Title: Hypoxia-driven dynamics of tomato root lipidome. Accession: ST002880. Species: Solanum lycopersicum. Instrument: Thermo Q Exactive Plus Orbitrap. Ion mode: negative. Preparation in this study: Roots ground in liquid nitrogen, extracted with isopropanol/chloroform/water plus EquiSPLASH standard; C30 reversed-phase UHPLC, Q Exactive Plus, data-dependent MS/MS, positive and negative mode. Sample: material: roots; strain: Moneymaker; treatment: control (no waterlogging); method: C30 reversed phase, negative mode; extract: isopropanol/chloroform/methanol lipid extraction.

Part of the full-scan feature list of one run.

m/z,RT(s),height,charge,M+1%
860.6388,1142,6.6e4,-,-
187.8880,1143,7.7e4,-,-
144.9161,1143,5.8e4,-,-
113.0224,1145,1.7e5,-,-
112.9445,1145,1.2e5,-,-
115.9596,1145,6.4e4,-,-
115.9152,1145,5.7e4,-,-
146.9223,1147,8.9e4,-,-
160.8916,1147,8.3e4,-,-
115.9152,1147,5.9e4,-,-
117.9177,1148,2.6e5,-,-
826.5878,1148,6.8e4,1,76
780.5974,1148,1.7e5,1,40
712.6101,1148,9.1e4,-,-
129.0180,1148,6.5e4,-,-
142.9278,1149,4.0e5,-,-
112.9459,1149,1.7e5,-,-
101.9227,1149,9.4e4,-,-
118.9314,1150,5.7e4,-,-
113.0230,1150,2.0e5,-,-
100.9245,1153,3.0e5,-,-
117.9177,1153,2.8e5,-,-
112.9804,1153,1.6e5,-,-
142.9278,1154,4.1e5,1,2
956.6657,1155,1.0e5,-,-
543.4783,1155,8.6e4,1,37
699.5897,1155,7.6e4,1,52
782.5243,1155,6.8e4,-,-
158.9896,1156,9.0e4,-,-
133.9223,1157,3.3e5,-,-
117.9177,1157,2.5e5,-,-
115.9593,1157,6.2e4,-,-
142.9278,1158,4.4e5,-,-
115.9236,1160,6.5e4,-,-
133.9223,1162,3.7e5,-,-
868.6075,1162,2.0e5,1,57
101.9227,1162,1.1e5,-,-
115.8786,1162,6.7e4,-,-
113.9249,1162,4.8e5,-,-
114.9327,1162,3.0e5,-,-
101.9323,1162,2.8e5,-,-
228.9937,1162,9.7e4,-,-
147.9200,1162,8.7e4,-,-
115.9150,1162,6.7e4,-,-
117.9177,1163,2.8e5,-,-
112.9803,1163,1.8e5,-,-
144.9163,1163,5.9e4,-,-
100.9245,1164,3.2e5,-,-
160.9173,1164,1.7e5,-,-
134.9206,1164,9.6e4,-,-
156.9800,1164,4.8e5,-,-
768.5974,1164,7.9e4,1,57
957.6693,1164,6.0e4,1,40
160.9900,1164,5.7e4,-,-
113.0228,1165,2.2e5,-,-
130.9277,1165,1.7e5,-,-
101.9400,1165,1.3e5,-,-
158.9897,1166,1.2e5,-,-
879.6352,1166,1.2e5,-,-
115.9598,1167,6.1e4,-,-
158.9680,1168,6.5e4,-,-
880.6393,1168,8.3e4,-,-
898.6547,1168,8.2e4,-,-
176.9123,1169,7.3e4,-,-
137.0232,1170,7.8e4,-,-
112.9447,1171,1.4e5,-,-
112.9804,1172,1.6e5,-,-
712.6101,1173,1.8e5,1,44
827.5902,1173,7.9e4,1,40
870.6229,1173,2.5e5,1,45
115.8794,1173,5.9e4,-,-
115.9236,1173,5.8e4,-,-
780.5975,1174,2.3e5,1,60
112.9454,1174,1.8e5,-,-
826.5875,1174,1.5e5,-,-
162.8924,1175,1.1e5,-,-
146.9223,1175,1.1e5,-,-
856.6075,1177,5.0e5,1,55
112.9802,1177,1.8e5,-,-
772.5865,1180,1.1e5,1,49
112.9895,1180,8.0e4,-,-
299.9191,1180,7.0e4,-,-
112.9805,1181,1.7e5,-,-
112.9460,1182,1.7e5,-,-
113.0238,1183,1.4e5,-,-
248.9603,1183,2.3e5,1,6
113.0227,1184,2.2e5,-,-
112.9450,1186,1.9e5,-,-
528.4503,1186,5.7e4,1,27
100.9245,1188,2.0e5,-,-
527.4469,1188,1.7e5,-,-
197.9625,1188,7.6e4,-,-
118.9237,1190,4.7e5,-,-
112.9460,1191,1.6e5,-,-
112.9808,1191,1.3e5,-,-
100.9245,1192,2.7e5,-,-
872.6835,1192,2.0e5,1,46
867.6360,1193,9.4e4,1,51
133.9223,1193,3.7e5,-,-
117.9177,1193,2.7e5,-,-
131.9144,1193,2.6e5,-,-
112.9804,1193,1.6e5,-,-
158.9897,1193,1.0e5,-,-
184.8889,1193,7.5e4,-,-
142.9278,1194,4.9e5,1,3
146.9207,1194,2.1e5,-,-
138.0184,1194,1.5e5,-,-
258.9008,1195,3.2e5,-,-
112.9805,1195,1.5e5,-,-
160.9344,1195,6.3e4,-,-
118.9238,1196,4.7e5,-,-
798.6021,1196,6.8e4,-,-
216.8791,1197,2.0e5,-,-
144.8654,1197,6.2e4,-,-
156.9800,1198,3.9e5,-,-
114.9327,1198,2.8e5,-,-
219.8782,1198,2.2e5,-,-
112.9450,1198,1.8e5,-,-
903.6975,1198,1.6e5,1,30
112.9799,1198,1.6e5,-,-
199.8504,1198,1.0e5,-,-
637.5891,1198,9.9e4,1,43
115.8788,1198,6.4e4,-,-
705.5765,1198,6.1e4,-,-
100.9245,1199,3.0e5,-,-
902.6941,1200,2.4e5,-,-
764.6024,1201,2.5e5,1,54
696.6149,1201,1.7e5,1,47
259.9006,1201,6.9e4,-,-
112.9804,1202,1.6e5,-,-
117.9177,1203,2.6e5,-,-
130.9277,1203,1.9e5,-,-
115.9236,1205,6.9e4,-,-
144.9283,1205,6.2e4,-,-
220.8770,1206,2.3e5,-,-
113.0227,1206,2.1e5,-,-
160.9173,1206,1.9e5,-,-
115.9147,1206,6.0e4,-,-
133.9223,1207,3.9e5,-,-
218.8774,1207,1.3e5,-,-
142.9278,1208,4.5e5,-,-
114.9327,1208,2.8e5,-,-
200.8582,1208,1.3e5,-,-
136.8904,1208,1.2e5,-,-
336.8557,1208,7.4e4,-,-
159.8928,1208,6.6e4,-,-
156.9800,1209,4.3e5,-,-
871.6712,1209,2.2e5,1,33
112.9807,1209,1.1e5,-,-
160.8916,1209,7.8e4,-,-
102.9305,1209,7.2e4,-,-
794.6133,1209,7.0e4,1,61
115.9594,1209,6.5e4,-,-
974.7221,1209,6.3e4,1,56
158.9813,1209,6.1e4,-,-
113.0231,1209,2.1e5,-,-
112.9803,1209,1.9e5,-,-
938.6555,1209,1.1e5,1,66
984.6453,1209,7.1e4,1,67
100.9245,1211,2.1e5,-,-
557.4939,1212,4.4e5,1,38
870.6677,1212,4.2e5,-,-
112.9799,1212,1.8e5,-,-
753.6058,1212,5.7e4,-,-
752.6025,1214,1.2e5,-,-
159.0652,1214,7.3e4,-,-
112.9462,1215,1.5e5,-,-
117.9350,1216,3.6e5,-,-
801.6116,1216,9.5e4,-,-
684.6150,1217,1.9e5,1,44
116.9196,1217,4.6e5,-,-
112.9452,1220,1.6e5,-,-
146.9223,1220,9.8e4,-,-
112.9798,1221,1.5e5,-,-
112.9459,1222,1.7e5,-,-
113.0227,1224,2.0e5,-,-
112.9804,1224,1.8e5,-,-
158.9898,1224,1.1e5,-,-
810.5925,1225,3.5e5,-,-
698.6216,1225,8.1e4,-,-
100.9245,1226,2.7e5,-,-
112.9446,1226,1.5e5,-,-
811.5952,1226,2.1e5,1,38
902.6945,1226,8.1e4,1,44
136.8904,1227,1.0e5,-,-
187.8880,1229,6.5e4,-,-
258.9007,1229,4.0e5,-,-
134.8934,1229,3.1e5,-,-
200.8582,1229,1.4e5,-,-
199.8504,1229,1.2e5,-,-
115.9602,1229,6.1e4,-,-
115.9235,1229,6.1e4,-,-
142.9278,1230,4.3e5,-,-
113.9249,1230,4.3e5,-,-
117.9177,1230,2.4e5,-,-
145.0495,1230,1.8e5,-,-
213.9101,1230,1.7e5,1,13
162.8924,1230,1.0e5,-,-
190.8875,1230,9.3e4,-,-
336.8556,1230,7.7e4,-,-
156.8938,1230,7.4e4,-,-
342.8550,1230,7.1e4,-,-
133.9223,1230,3.5e5,-,-
216.8791,1230,2.0e5,-,-
112.9801,1230,1.7e5,-,-
259.9007,1230,8.7e4,-,-
100.9447,1230,7.5e4,-,-
900.6700,1230,6.7e4,1,59
188.8871,1230,6.5e4,-,-
221.8783,1231,1.3e5,-,-
159.8928,1232,7.0e4,-,-
113.9248,1232,4.1e5,-,-
222.8777,1232,3.5e5,-,-
100.9245,1232,2.8e5,-,-
146.9207,1232,2.0e5,-,-
257.9085,1232,1.6e5,-,-
218.8774,1232,1.2e5,-,-
220.8770,1233,2.3e5,-,-
303.8985,1233,1.5e5,-,-
184.8890,1233,7.2e4,-,-
148.9177,1233,7.1e4,-,-
197.9625,1233,6.8e4,-,-
219.8781,1234,2.2e5,-,-
118.9351,1234,1.1e5,-,-
113.0218,1235,7.8e4,-,-
149.9357,1235,4.0e5,-,-
224.8798,1235,1.5e5,-,-
145.9255,1235,1.1e5,-,-
134.9206,1235,8.9e4,-,-
115.8786,1235,5.9e4,-,-
884.6385,1236,1.5e5,1,56
912.6702,1236,1.5e5,1,53
119.9230,1236,7.0e4,-,-
102.9305,1236,6.9e4,-,-
160.9344,1236,6.4e4,-,-
112.9804,1238,1.7e5,-,-
160.8916,1238,7.4e4,-,-
100.9245,1238,2.7e5,1,9
117.9177,1238,2.6e5,-,-
138.0184,1238,1.3e5,-,-
112.9447,1240,1.7e5,-,-
119.1064,1240,5.8e4,-,-
872.6295,1241,9.0e4,-,-
727.6291,1242,3.1e5,-,-
871.6264,1242,2.9e5,-,-
113.0228,1242,2.0e5,-,-
680.6176,1242,6.2e4,1,51
840.6028,1242,3.9e5,1,54
112.9801,1243,1.5e5,-,-
870.6231,1243,5.1e5,-,-
728.6320,1243,7.4e4,1,29
743.6156,1243,6.1e4,-,-
113.0227,1245,2.0e5,-,-
158.9898,1245,1.1e5,-,-
112.9459,1247,1.7e5,-,-
114.9327,1248,1.9e5,-,-
112.9895,1248,8.5e4,-,-
112.9803,1248,1.9e5,-,-
900.6703,1249,4.1e5,1,55
112.9801,1249,1.6e5,-,-
100.9245,1252,1.6e5,-,-
113.0236,1253,1.7e5,-,-
881.6515,1254,3.7e5,1,60
884.6855,1254,8.9e4,1,59
190.9274,1254,6.8e4,-,-
112.9806,1256,1.2e5,-,-
116.9198,1257,4.5e5,-,-
113.0224,1257,1.7e5,-,-
112.9799,1258,1.4e5,-,-
146.9223,1258,1.1e5,-,-
843.6356,1258,8.1e4,-,-
116.9198,1259,4.9e5,-,-
142.9278,1260,2.1e5,-,-
855.6357,1260,1.3e5,-,-
113.0228,1262,1.7e5,-,-
856.6396,1262,9.0e4,-,-
812.6174,1263,2.3e5,1,54
698.6310,1263,8.5e4,1,46
271.0160,1264,1.3e5,-,-
100.9245,1265,2.3e5,1,10
114.9327,1266,2.1e5,-,-
112.9451,1266,1.7e5,-,-
113.9248,1268,3.9e5,-,-
197.9625,1268,1.1e5,-,-
112.9463,1268,1.5e5,-,-
112.9883,1269,2.0e5,-,-
112.9810,1269,1.8e5,-,-
710.6308,1269,1.2e5,1,47
115.9236,1269,6.2e4,-,-
290.8657,1269,6.1e4,-,-
571.5096,1269,2.8e5,1,46
778.6180,1269,1.4e5,-,-
303.8985,1269,1.0e5,1,25
199.8504,1269,8.0e4,-,-
187.8880,1269,6.5e4,-,-
113.0230,1271,2.1e5,-,-
158.9897,1271,1.0e5,-,-
219.8782,1271,1.8e5,-,-
216.8791,1271,1.6e5,-,-
224.8798,1271,1.3e5,-,-
779.6217,1271,7.9e4,1,32
134.8934,1272,2.3e5,-,-
220.8770,1272,1.9e5,-,-
112.9800,1272,1.8e5,-,-
210.9159,1272,9.3e4,-,-
142.9278,1272,3.8e5,-,-
258.9008,1272,3.0e5,-,-
222.8777,1272,2.9e5,-,-
184.8890,1272,5.9e4,-,-
156.9800,1273,3.9e5,1,5
200.8582,1273,1.3e5,-,-
190.8875,1273,9.1e4,-,-
160.8916,1273,7.6e4,-,-
160.9344,1273,5.8e4,-,-
118.9228,1273,4.8e5,-,-
112.9801,1273,1.7e5,-,-
294.9503,1273,7.4e4,-,-
119.9230,1273,6.3e4,-,-
115.9150,1273,6.3e4,-,-
142.9278,1274,4.0e5,-,-
117.9177,1274,2.7e5,-,-
114.9327,1274,2.4e5,-,-
146.9207,1274,1.8e5,-,-
221.8783,1274,1.1e5,-,-
162.8924,1274,1.0e5,-,-
147.9200,1274,8.4e4,-,-
336.8556,1274,7.8e4,-,-
136.8904,1274,7.6e4,-,-
259.9006,1274,7.2e4,-,-
100.9245,1275,2.6e5,-,-
218.8774,1275,1.1e5,-,-
159.8928,1275,6.2e4,-,-
188.8871,1275,5.8e4,-,-
888.6704,1276,9.0e4,-,-
158.9898,1277,1.3e5,-,-
113.0236,1280,1.6e5,-,-
112.9803,1281,1.5e5,-,-
116.9196,1282,4.3e5,-,-
112.9800,1282,1.5e5,-,-
843.6358,1283,2.5e5,1,56
976.7376,1283,7.4e4,1,78
112.9461,1286,1.5e5,-,-
740.6416,1287,8.6e4,1,54
113.0229,1287,2.1e5,-,-
808.6290,1287,1.1e5,1,53
698.6305,1287,6.5e4,1,44
854.6186,1287,6.0e4,-,-
190.9274,1288,5.9e4,-,-
146.9207,1290,1.9e5,-,-
136.8904,1291,9.1e4,-,-
258.9008,1292,2.5e5,-,-
117.9177,1292,2.5e5,-,-
112.9458,1292,1.6e5,-,-
112.9801,1292,1.5e5,-,-
113.0242,1292,1.1e5,-,-
916.7099,1292,1.0e5,1,60
134.8934,1293,2.9e5,-,-
100.9447,1293,6.6e4,-,-
119.9230,1293,6.5e4,-,-
184.8890,1293,5.8e4,-,-
142.9278,1295,4.0e5,-,-
160.9173,1295,1.9e5,-,-
727.6211,1295,1.0e5,1,44
113.9249,1296,4.1e5,-,-
100.9245,1296,2.8e5,-,-
131.9144,1296,2.4e5,-,-
810.5561,1296,7.3e4,1,58
664.6229,1296,5.7e4,1,51
115.9151,1297,6.1e4,-,-
134.9206,1298,9.1e4,-,-
112.9447,1298,1.5e5,-,-
113.0220,1299,1.2e5,-,-
160.9782,1299,1.0e5,-,-
898.6545,1301,2.0e5,1,59
112.9805,1301,1.7e5,-,-
881.6514,1303,2.0e5,1,47
113.0231,1303,1.9e5,-,-
869.6515,1303,6.1e4,-,-
112.9803,1304,1.4e5,-,-
117.9177,1307,2.5e5,-,-
259.9007,1307,6.3e4,-,-
100.9447,1307,5.8e4,-,-
112.9462,1308,1.6e5,-,-
200.8582,1308,8.7e4,-,-
149.9357,1310,4.1e5,-,-
112.9801,1310,2.0e5,-,-
147.9200,1310,9.4e4,-,-
180.9723,1310,8.5e4,-,-
342.8550,1310,7.1e4,-,-
160.8916,1310,5.8e4,-,-
800.6179,1311,2.4e5,1,52
740.6417,1311,7.7e4,1,56
808.6288,1311,1.4e5,1,55
113.0228,1312,2.2e5,-,-
248.9603,1315,2.3e5,1,5
116.9197,1315,5.0e5,-,-
231.9313,1315,2.4e5,-,-
112.9452,1316,2.0e5,-,-
112.9895,1316,8.0e4,-,-
112.9809,1317,1.6e5,-,-
